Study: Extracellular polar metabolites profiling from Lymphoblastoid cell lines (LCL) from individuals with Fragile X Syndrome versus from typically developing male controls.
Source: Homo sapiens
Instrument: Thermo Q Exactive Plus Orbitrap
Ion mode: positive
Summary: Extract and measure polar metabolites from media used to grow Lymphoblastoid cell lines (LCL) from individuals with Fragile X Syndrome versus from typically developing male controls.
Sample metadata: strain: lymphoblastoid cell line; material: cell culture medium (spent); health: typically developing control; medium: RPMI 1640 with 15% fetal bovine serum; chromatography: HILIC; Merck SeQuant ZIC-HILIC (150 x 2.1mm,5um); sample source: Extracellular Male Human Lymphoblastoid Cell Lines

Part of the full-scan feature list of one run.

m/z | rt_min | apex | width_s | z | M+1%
171.149 | 5.10 | 2.4e6 | 77 | - | -
114.111 | 5.10 | 6.0e5 | 47 | - | -
137.046 | 5.14 | 3.6e7 | 9 | 1 | 5
96.081 | 5.14 | 2.2e6 | 11 | - | -
132.102 | 5.17 | 2.1e6 | 6 | - | -
182.103 | 5.17 | 1.0e6 | 13 | 1 | 9
138.043 | 5.17 | 5.6e5 | 14 | - | -
144.102 | 5.22 | 2.4e6 | 7 | - | -
72.081 | 5.22 | 2.1e6 | 23 | - | -
83.061 | 5.22 | 5.3e5 | 48 | - | -
74.097 | 5.24 | 8.1e6 | 41 | - | -
111.092 | 5.24 | 5.8e6 | 11 | - | -
86.097 | 5.24 | 5.7e6 | 4 | - | -
112.051 | 5.24 | 4.2e6 | 17 | 1 | 5
115.123 | 5.24 | 2.6e6 | 11 | - | -
73.077 | 5.24 | 1.1e6 | 31 | - | -
130.159 | 5.29 | 5.3e6 | 10 | - | -
159.027 | 5.29 | 3.4e6 | 20 | 1 | 5
86.097 | 5.31 | 3.0e7 | 6 | - | -
178.086 | 5.31 | 5.8e5 | 24 | 1 | 10
148.097 | 5.33 | 5.4e5 | 16 | 1 | 11
132.102 | 5.38 | 1.2e8 | 7 | 1 | 7
144.102 | 5.38 | 1.1e7 | 9 | 1 | 8
209.092 | 5.38 | 8.0e5 | 14 | 1 | 12
126.066 | 5.38 | 5.0e5 | 16 | - | -
687.214 | 5.41 | 1.9e6 | 18 | 1 | 38
158.081 | 5.41 | 8.0e5 | 16 | - | -
335.105 | 5.43 | 6.1e6 | 17 | 1 | 17
270.074 | 5.43 | 8.1e5 | 14 | 1 | 10
76.076 | 5.43 | 5.9e5 | 6 | - | -
86.097 | 5.45 | 7.1e7 | 18 | 1 | 0
171.149 | 5.45 | 2.2e6 | 17 | - | -
319.115 | 5.45 | 8.2e5 | 13 | 1 | 17
70.066 | 5.45 | 5.2e5 | 11 | - | -
115.123 | 5.48 | 2.1e6 | 9 | - | -
114.066 | 5.48 | 1.2e6 | 17 | - | -
130.050 | 5.48 | 8.4e5 | 6 | - | -
245.149 | 5.48 | 5.3e5 | 17 | 1 | 13
111.092 | 5.52 | 4.3e6 | 23 | - | -
130.086 | 5.52 | 1.4e6 | 6 | - | -
144.982 | 5.52 | 8.9e5 | 10 | - | -
73.077 | 5.52 | 6.3e5 | 10 | - | -
133.105 | 5.59 | 6.1e6 | 7 | - | -
171.113 | 5.59 | 2.3e6 | 123 | - | -
202.118 | 5.59 | 9.6e5 | 17 | - | -
76.076 | 5.62 | 3.5e6 | 13 | 1 | 4
204.123 | 5.64 | 1.5e7 | 16 | 1 | 10
88.076 | 5.64 | 7.1e6 | 8 | - | -
174.014 | 5.64 | 9.8e5 | 24 | - | -
130.159 | 5.67 | 8.9e6 | 16 | - | -
130.050 | 5.67 | 6.8e6 | 10 | 1 | 5
84.045 | 5.67 | 1.7e6 | 17 | 1 | 7
86.094 | 5.67 | 7.1e5 | 7 | - | -
132.102 | 5.69 | 1.7e8 | 25 | 1 | 7
130.086 | 5.69 | 6.0e6 | 13 | 1 | 8
106.086 | 5.69 | 8.9e5 | 14 | - | -
291.069 | 5.69 | 7.1e5 | 18 | 1 | 18
87.100 | 5.71 | 7.3e6 | 13 | 1 | 3
140.068 | 5.71 | 4.8e6 | 17 | 1 | 5
84.081 | 5.71 | 1.5e6 | 17 | - | -
193.154 | 5.71 | 6.3e5 | 11 | - | -
133.099 | 5.71 | 6.0e5 | 17 | - | -
141.066 | 5.71 | 5.7e5 | 18 | - | -
80.050 | 5.74 | 7.9e5 | 17 | - | -
319.116 | 5.74 | 6.6e5 | 11 | - | -
86.097 | 5.76 | 1.3e8 | 13 | 1 | 0
257.147 | 5.76 | 5.8e6 | 16 | - | -
173.128 | 5.76 | 6.9e5 | 30 | - | -
235.165 | 5.78 | 4.2e6 | 11 | 1 | 13
118.080 | 5.78 | 9.5e5 | 13 | - | -
118.095 | 5.78 | 7.4e5 | 18 | - | -
118.077 | 5.78 | 5.8e5 | 14 | - | -
104.053 | 5.81 | 6.5e6 | 14 | 1 | 6
119.083 | 5.81 | 1.8e6 | 14 | - | -
86.099 | 5.81 | 1.2e6 | 11 | - | -
86.100 | 5.81 | 6.1e5 | 4 | - | -
118.086 | 5.83 | 5.2e8 | 16 | 1 | 6
150.058 | 5.83 | 4.0e7 | 14 | 1 | 0
130.159 | 5.83 | 1.2e7 | 21 | 1 | 9
133.105 | 5.83 | 5.5e6 | 8 | - | -
258.150 | 5.83 | 7.6e5 | 16 | - | -
133.032 | 5.85 | 1.8e7 | 14 | 1 | 7
156.042 | 5.85 | 1.4e6 | 24 | - | -
146.060 | 5.85 | 1.3e6 | 14 | 1 | 10
102.055 | 5.85 | 1.1e6 | 14 | - | -
87.027 | 5.85 | 7.9e5 | 13 | - | -
188.070 | 5.88 | 2.4e7 | 14 | 1 | 11
205.097 | 5.88 | 1.2e7 | 16 | 1 | 12
151.062 | 5.88 | 2.3e6 | 14 | - | -
118.075 | 5.88 | 9.5e5 | 13 | - | -
118.099 | 5.88 | 9.3e5 | 13 | - | -
159.091 | 5.88 | 9.1e5 | 14 | - | -
118.072 | 5.88 | 6.7e5 | 13 | - | -
118.066 | 5.88 | 6.3e5 | 16 | - | -
72.081 | 5.90 | 2.3e6 | 16 | - | -
119.083 | 5.90 | 2.1e6 | 13 | - | -
319.295 | 5.90 | 8.2e5 | 17 | 1 | 20
250.051 | 5.90 | 7.0e5 | 21 | - | -
96.081 | 5.92 | 2.1e6 | 18 | - | -
234.077 | 5.92 | 2.0e6 | 40 | - | -
74.097 | 5.95 | 8.8e6 | 21 | - | -
148.043 | 5.95 | 7.1e5 | 10 | - | -
114.091 | 5.97 | 9.2e5 | 74 | - | -
88.076 | 6.00 | 7.6e6 | 14 | - | -
174.124 | 6.02 | 2.3e6 | 16 | 1 | 6
139.050 | 6.04 | 9.7e5 | 17 | 1 | 8
112.051 | 6.04 | 9.2e5 | 7 | - | -
208.118 | 6.07 | 5.8e5 | 20 | - | -
74.097 | 6.12 | 8.8e6 | 9 | - | -
138.055 | 6.12 | 1.3e6 | 16 | 1 | 8
228.098 | 6.14 | 1.7e6 | 17 | 1 | 10
114.111 | 6.14 | 6.2e5 | 10 | - | -
100.112 | 6.14 | 6.0e5 | 262 | - | -
112.051 | 6.16 | 1.6e6 | 13 | 1 | 5
98.097 | 6.16 | 7.3e5 | 340 | - | -
70.066 | 6.16 | 6.4e5 | 59 | - | -
88.076 | 6.19 | 7.3e6 | 6 | - | -
74.097 | 6.24 | 1.0e7 | 4 | - | -
132.102 | 6.24 | 8.0e6 | 14 | - | -
156.990 | 6.24 | 1.2e6 | 37 | 1 | 6
97.076 | 6.24 | 7.5e5 | 79 | - | -
141.138 | 6.24 | 6.6e5 | 109 | - | -
90.092 | 6.24 | 5.5e5 | 37 | - | -
74.097 | 6.26 | 9.1e6 | 14 | - | -
111.092 | 6.26 | 5.9e6 | 45 | - | -
115.123 | 6.26 | 3.3e6 | 72 | - | -
96.081 | 6.26 | 2.6e6 | 27 | - | -
139.123 | 6.26 | 1.5e6 | 150 | - | -
114.092 | 6.26 | 1.3e6 | 48 | 1 | 7
87.092 | 6.26 | 8.0e5 | 69 | - | -
104.107 | 6.26 | 8.0e5 | 73 | - | -
73.077 | 6.26 | 6.5e5 | 43 | - | -
170.117 | 6.26 | 6.4e5 | 14 | - | -
100.112 | 6.26 | 5.8e5 | 13 | - | -
182.048 | 6.28 | 7.7e5 | 16 | 1 | 7
104.071 | 6.31 | 5.8e6 | 7 | - | -
204.134 | 6.33 | 9.5e6 | 16 | 1 | 10
88.076 | 6.36 | 7.6e6 | 42 | - | -
72.081 | 6.36 | 5.3e6 | 27 | - | -
104.071 | 6.38 | 8.7e6 | 4 | 1 | 4
148.097 | 6.41 | 1.9e6 | 14 | 1 | 8
159.149 | 6.41 | 5.7e5 | 216 | - | -
74.097 | 6.43 | 8.7e6 | 6 | - | -
72.081 | 6.45 | 2.4e7 | 9 | - | -
129.102 | 6.45 | 1.4e6 | 7 | - | -
244.079 | 6.45 | 8.2e5 | 19 | 1 | 11
194.102 | 6.48 | 4.5e6 | 16 | 1 | 7
176.092 | 6.48 | 1.9e6 | 16 | 1 | 8
100.112 | 6.50 | 5.8e5 | 115 | - | -
130.086 | 6.53 | 1.3e6 | 33 | 1 | 7
73.085 | 6.53 | 1.1e6 | 14 | - | -
118.086 | 6.55 | 4.4e7 | 10 | 1 | 4
119.090 | 6.55 | 2.5e6 | 12 | 1 | 2
114.111 | 6.57 | 6.7e5 | 50 | - | -
111.092 | 6.62 | 5.9e6 | 7 | - | -
72.081 | 6.65 | 2.3e7 | 14 | - | -
113.108 | 6.65 | 1.1e7 | 59 | - | -
74.097 | 6.65 | 9.5e6 | 32 | - | -
70.066 | 6.65 | 7.6e6 | 6 | - | -
139.123 | 6.65 | 1.8e6 | 93 | 1 | 10
141.138 | 6.65 | 6.8e5 | 197 | - | -
90.092 | 6.72 | 2.7e6 | 16 | 1 | 5
156.102 | 6.72 | 6.5e5 | 17 | 1 | 17
116.071 | 6.74 | 2.9e8 | 7 | - | -
136.076 | 6.74 | 2.1e6 | 6 | 1 | 5
96.081 | 6.77 | 2.6e6 | 22 | - | -
160.034 | 6.77 | 5.1e5 | 19 | - | -
70.066 | 6.79 | 2.4e7 | 9 | 1 | 6
96.081 | 6.81 | 2.0e6 | 13 | - | -
245.149 | 6.81 | 5.9e5 | 16 | - | -
116.071 | 6.84 | 3.8e8 | 10 | 1 | 0
70.066 | 6.84 | 2.8e7 | 10 | 1 | 7
117.074 | 6.84 | 2.2e7 | 16 | 1 | 8
234.077 | 6.84 | 2.9e6 | 49 | 1 | 7
111.092 | 6.86 | 5.5e6 | 70 | - | -
203.139 | 6.86 | 2.9e6 | 14 | 1 | 11
250.051 | 6.86 | 1.6e6 | 24 | - | -
119.049 | 6.86 | 1.3e6 | 10 | 1 | 16
157.097 | 6.86 | 8.1e5 | 16 | - | -
116.083 | 6.88 | 5.4e5 | 11 | - | -
170.092 | 6.91 | 2.1e7 | 16 | 1 | 8
182.081 | 6.91 | 1.8e7 | 17 | 1 | 10
165.054 | 6.91 | 6.4e6 | 16 | 1 | 9
158.092 | 6.91 | 5.5e6 | 14 | 1 | 5
123.044 | 6.91 | 2.8e6 | 17 | 1 | 8
147.044 | 6.91 | 1.5e6 | 11 | 1 | 9
118.123 | 6.91 | 7.0e5 | 22 | - | -
189.123 | 6.91 | 6.8e5 | 14 | - | -
136.076 | 6.93 | 6.9e6 | 11 | 1 | 9
119.049 | 6.93 | 1.5e6 | 9 | 1 | 13
91.055 | 6.93 | 9.6e5 | 17 | 1 | 9
122.081 | 6.96 | 1.0e6 | 6 | - | -
226.045 | 6.96 | 7.9e5 | 20 | - | -
74.097 | 6.98 | 9.6e6 | 12 | - | -
241.154 | 6.98 | 9.3e5 | 17 | 1 | 14
125.071 | 6.98 | 6.3e5 | 33 | - | -
168.069 | 7.00 | 5.2e5 | 30 | - | -
113.108 | 7.08 | 8.7e6 | 66 | 1 | 7
146.081 | 7.08 | 3.8e6 | 14 | 1 | 7
115.123 | 7.08 | 3.3e6 | 60 | 1 | 8
148.097 | 7.08 | 2.5e6 | 17 | 1 | 8
125.071 | 7.08 | 7.5e5 | 33 | - | -
100.076 | 7.08 | 5.9e5 | 19 | - | -
276.144 | 7.08 | 5.6e5 | 12 | 1 | 15
229.154 | 7.10 | 2.9e6 | 16 | 1 | 12
123.040 | 7.10 | 5.0e5 | 91 | - | -
122.081 | 7.12 | 2.9e6 | 10 | 1 | 6
203.052 | 7.12 | 1.8e6 | 9 | 1 | 6
96.081 | 7.17 | 2.4e6 | 83 | 1 | 8
171.113 | 7.17 | 1.8e6 | 87 | - | -
88.076 | 7.20 | 8.0e6 | 22 | - | -
74.097 | 7.22 | 1.0e7 | 17 | - | -
256.081 | 7.22 | 9.6e5 | 10 | 1 | 11
86.097 | 7.22 | 8.4e5 | 20 | - | -
202.082 | 7.22 | 5.3e5 | 13 | 1 | 7
162.112 | 7.24 | 6.6e7 | 14 | 1 | 8
274.092 | 7.27 | 9.7e5 | 13 | 1 | 12
114.092 | 7.27 | 9.5e5 | 11 | - | -
391.101 | 7.27 | 7.5e5 | 17 | 1 | 12
160.133 | 7.29 | 3.4e6 | 14 | 1 | 9
146.117 | 7.32 | 9.9e6 | 14 | 1 | 8
144.102 | 7.32 | 2.0e6 | 14 | 1 | 9
204.087 | 7.32 | 8.1e5 | 19 | 1 | 7
126.055 | 7.34 | 1.4e6 | 21 | 1 | 5
175.108 | 7.36 | 1.2e7 | 11 | 1 | 8
74.097 | 7.36 | 9.7e6 | 7 | - | -
166.053 | 7.36 | 4.2e6 | 11 | 1 | 6
414.177 | 7.36 | 2.3e6 | 14 | 1 | 15
112.076 | 7.36 | 8.7e5 | 11 | 1 | 8
171.096 | 7.36 | 7.1e5 | 22 | - | -
149.027 | 7.36 | 6.4e5 | 11 | - | -
247.129 | 7.36 | 6.4e5 | 11 | 1 | 13
413.181 | 7.36 | 5.2e5 | 14 | - | -
212.095 | 7.39 | 1.5e7 | 37 | 1 | 8
124.087 | 7.39 | 1.4e6 | 13 | 1 | 7
148.097 | 7.41 | 9.9e5 | 10 | - | -
74.097 | 7.43 | 8.6e6 | 7 | - | -
259.092 | 7.43 | 5.1e5 | 11 | 1 | 12
168.077 | 7.51 | 1.4e6 | 12 | 1 | 8
74.097 | 7.67 | 9.1e6 | 6 | - | -
274.092 | 7.67 | 7.5e5 | 19 | 1 | 13
74.097 | 7.75 | 9.8e6 | 13 | - | -
126.055 | 7.75 | 5.1e5 | 41 | - | -
205.068 | 7.77 | 3.3e6 | 10 | 1 | 6
247.140 | 7.79 | 3.0e6 | 11 | 1 | 10
310.113 | 7.79 | 6.0e5 | 14 | 1 | 13
393.117 | 7.79 | 5.9e5 | 9 | 1 | 13
263.073 | 7.82 | 1.6e6 | 11 | 1 | 12
174.087 | 7.82 | 7.1e5 | 17 | 1 | 11
187.108 | 7.82 | 7.1e5 | 10 | 1 | 13
307.026 | 7.82 | 6.6e5 | 13 | - | -
146.081 | 7.82 | 5.4e5 | 16 | - | -
194.102 | 7.84 | 1.8e7 | 17 | 1 | 8
176.092 | 7.84 | 1.2e7 | 19 | 1 | 9
332.095 | 7.84 | 8.8e5 | 10 | 1 | 14
133.069 | 7.84 | 8.3e5 | 4 | - | -
122.081 | 7.84 | 6.8e5 | 16 | - | -
205.118 | 7.84 | 5.7e5 | 10 | - | -
132.077 | 7.87 | 2.0e7 | 4 | - | -
120.066 | 7.87 | 1.8e7 | 11 | 1 | 4
391.101 | 7.87 | 6.0e6 | 19 | 1 | 13
86.060 | 7.87 | 5.5e6 | 6 | - | -
102.055 | 7.87 | 5.1e6 | 13 | 1 | 4
74.061 | 7.87 | 5.0e6 | 13 | 1 | 4
203.052 | 7.87 | 4.5e6 | 16 | 1 | 6
114.055 | 7.87 | 8.4e5 | 7 | - | -
162.076 | 7.87 | 6.5e5 | 14 | - | -
139.988 | 7.87 | 5.4e5 | 20 | - | -
234.077 | 7.89 | 7.6e6 | 14 | 1 | 8
390.105 | 7.89 | 1.6e6 | 20 | - | -
110.071 | 7.89 | 1.1e6 | 6 | - | -
156.991 | 7.89 | 8.9e5 | 31 | - | -
196.064 | 7.89 | 8.5e5 | 11 | - | -
244.097 | 7.89 | 6.9e5 | 14 | 1 | 11
158.081 | 7.89 | 5.1e5 | 33 | - | -
140.068 | 7.89 | 5.1e5 | 17 | - | -
74.097 | 7.91 | 8.9e6 | 10 | - | -
106.087 | 7.91 | 1.2e6 | 19 | - | -
250.051 | 7.91 | 6.9e5 | 20 | 1 | 10
214.012 | 7.91 | 5.1e5 | 11 | - | -
219.134 | 7.94 | 6.6e5 | 13 | - | -
132.060 | 7.94 | 6.4e5 | 17 | - | -
407.075 | 7.94 | 5.5e5 | 20 | 1 | 19
133.074 | 7.96 | 2.2e6 | 6 | - | -
138.066 | 7.96 | 1.0e6 | 11 | - | -
132.071 | 7.96 | 9.2e5 | 18 | - | -
132.086 | 7.96 | 6.5e5 | 10 | - | -
114.066 | 7.98 | 2.8e6 | 7 | - | -
319.038 | 7.98 | 5.3e5 | 13 | - | -
74.097 | 8.01 | 1.0e7 | 7 | - | -
113.107 | 8.01 | 6.5e6 | 6 | - | -
72.081 | 8.01 | 2.5e6 | 16 | - | -
130.050 | 8.01 | 1.3e6 | 4 | - | -
133.080 | 8.03 | 1.8e7 | 11 | - | -
297.057 | 8.03 | 3.3e6 | 16 | 1 | 8
114.055 | 8.03 | 2.6e6 | 10 | - | -
83.061 | 8.03 | 2.3e6 | 7 | - | -
84.045 | 8.03 | 1.0e6 | 6 | - | -
132.066 | 8.06 | 1.4e8 | 14 | 1 | 0
86.060 | 8.06 | 1.8e7 | 10 | 1 | 5
133.069 | 8.06 | 7.3e6 | 16 | 1 | 2
132.076 | 8.08 | 4.0e8 | 14 | 1 | 0
258.110 | 8.08 | 3.7e7 | 14 | - | -
280.092 | 8.08 | 8.7e6 | 13 | 1 | 10
260.114 | 8.08 | 6.0e5 | 11 | - | -
296.066 | 8.08 | 5.1e5 | 16 | - | -
90.055 | 8.10 | 1.5e7 | 13 | 1 | 3
83.061 | 8.10 | 4.4e6 | 4 | - | -
133.074 | 8.10 | 4.2e6 | 13 | 1 | 5
136.048 | 8.10 | 2.7e6 | 16 | 1 | 6
154.059 | 8.10 | 2.4e6 | 14 | - | -
90.055 | 8.13 | 1.5e7 | 13 | 1 | 3
114.066 | 8.13 | 5.8e6 | 10 | 1 | 5
132.088 | 8.13 | 6.0e5 | 7 | - | -
263.146 | 8.13 | 5.9e5 | 13 | - | -
209.033 | 8.13 | 5.2e5 | 17 | - | -
84.045 | 8.15 | 3.0e7 | 4 | 1 | 8
176.092 | 8.15 | 6.8e6 | 17 | - | -
104.107 | 8.15 | 6.2e6 | 4 | 1 | 6
259.113 | 8.15 | 3.5e6 | 14 | - | -
129.066 | 8.17 | 3.4e7 | 13 | 1 | 6
83.061 | 8.17 | 5.8e6 | 10 | 1 | 5
309.129 | 8.17 | 3.3e6 | 23 | 1 | 12
331.111 | 8.17 | 1.8e6 | 14 | 1 | 13
170.062 | 8.17 | 8.4e5 | 24 | - | -
95.061 | 8.17 | 6.3e5 | 25 | - | -
104.107 | 8.20 | 5.7e6 | 7 | 1 | 7
151.048 | 8.20 | 3.0e6 | 24 | - | -
130.044 | 8.20 | 1.8e6 | 17 | - | -
152.032 | 8.20 | 1.8e6 | 25 | - | -
147.069 | 8.20 | 1.8e6 | 18 | - | -
74.097 | 8.22 | 9.1e6 | 4 | - | -
229.118 | 8.22 | 2.5e6 | 16 | 1 | 13
130.060 | 8.24 | 6.5e5 | 7 | - | -
130.002 | 8.24 | 5.1e5 | 17 | - | -
130.069 | 8.27 | 7.6e5 | 8 | - | -
244.022 | 8.27 | 6.3e5 | 16 | - | -
315.114 | 8.27 | 5.4e5 | 23 | - | -
84.045 | 8.29 | 1.2e8 | 10 | 1 | 5
169.058 | 8.29 | 1.4e7 | 16 | - | -
72.081 | 8.29 | 2.3e6 | 10 | - | -
131.047 | 8.29 | 1.8e6 | 8 | - | -
126.022 | 8.29 | 1.2e6 | 16 | - | -
357.107 | 8.29 | 5.6e5 | 14 | - | -
130.050 | 8.31 | 5.2e8 | 14 | 1 | 6
147.076 | 8.31 | 5.0e8 | 14 | 1 | 0
148.079 | 8.31 | 3.0e7 | 14 | 1 | 2
101.071 | 8.31 | 1.5e7 | 14 | 1 | 5
171.076 | 8.31 | 1.4e7 | 14 | 1 | 7
133.061 | 8.31 | 1.1e7 | 6 | - | -
148.073 | 8.31 | 3.8e6 | 14 | 1 | 5
146.092 | 8.31 | 3.3e6 | 7 | - | -
146.081 | 8.31 | 2.7e6 | 11 | - | -
349.064 | 8.31 | 1.0e6 | 14 | - | -
85.029 | 8.31 | 9.5e5 | 17 | - | -
156.066 | 8.31 | 7.1e5 | 14 | - | -
74.061 | 8.31 | 6.7e5 | 23 | - | -
112.039 | 8.31 | 6.7e5 | 16 | - | -
79.042 | 8.31 | 6.3e5 | 18 | - | -
102.055 | 8.34 | 2.9e6 | 16 | 1 | 7
173.092 | 8.34 | 1.4e6 | 14 | - | -
128.071 | 8.34 | 1.2e6 | 14 | - | -
85.042 | 8.34 | 5.4e5 | 16 | - | -
84.045 | 8.36 | 1.2e8 | 11 | 1 | 5
110.072 | 8.36 | 8.1e6 | 8 | - | -
129.066 | 8.36 | 6.4e6 | 11 | - | -
80.050 | 8.36 | 9.1e5 | 18 | - | -
130.040 | 8.36 | 7.0e5 | 13 | - | -
74.097 | 8.38 | 1.1e7 | 13 | 1 | 6
147.065 | 8.38 | 6.3e5 | 13 | - | -
371.046 | 8.38 | 5.8e5 | 16 | - | -
133.061 | 8.41 | 1.5e7 | 10 | 1 | 5
169.058 | 8.41 | 1.3e7 | 10 | - | -
72.081 | 8.41 | 2.5e6 | 6 | - | -
87.056 | 8.41 | 2.2e6 | 14 | - | -
177.123 | 8.41 | 8.3e5 | 16 | - | -
84.048 | 8.41 | 7.8e5 | 13 | - | -
190.118 | 8.41 | 7.2e5 | 24 | - | -
286.150 | 8.41 | 5.6e5 | 11 | - | -
185.032 | 8.41 | 5.5e5 | 23 | - | -
88.076 | 8.43 | 6.7e6 | 18 | - | -
454.109 | 8.43 | 1.0e6 | 14 | 1 | 28
116.034 | 8.43 | 9.8e5 | 14 | - | -
191.040 | 8.48 | 1.0e6 | 17 | - | -
131.053 | 8.50 | 3.6e6 | 9 | - | -
250.051 | 8.50 | 6.5e5 | 30 | - | -
88.076 | 8.53 | 7.8e6 | 9 | - | -
116.071 | 8.53 | 3.0e6 | 6 | - | -
155.043 | 8.53 | 1.2e6 | 11 | - | -
177.024 | 8.53 | 9.8e5 | 11 | - | -
114.091 | 8.53 | 9.6e5 | 73 | - | -
178.058 | 8.53 | 8.2e5 | 14 | - | -
106.050 | 8.55 | 7.8e5 | 4 | - | -
74.097 | 8.62 | 1.4e7 | 17 | - | -
113.107 | 8.62 | 7.5e6 | 43 | - | -
115.123 | 8.62 | 3.6e6 | 169 | 1 | 7
72.081 | 8.62 | 3.2e6 | 17 | - | -
249.095 | 8.62 | 1.6e6 | 14 | 1 | 11
132.102 | 8.62 | 1.5e6 | 141 | - | -
87.092 | 8.62 | 9.6e5 | 191 | - | -
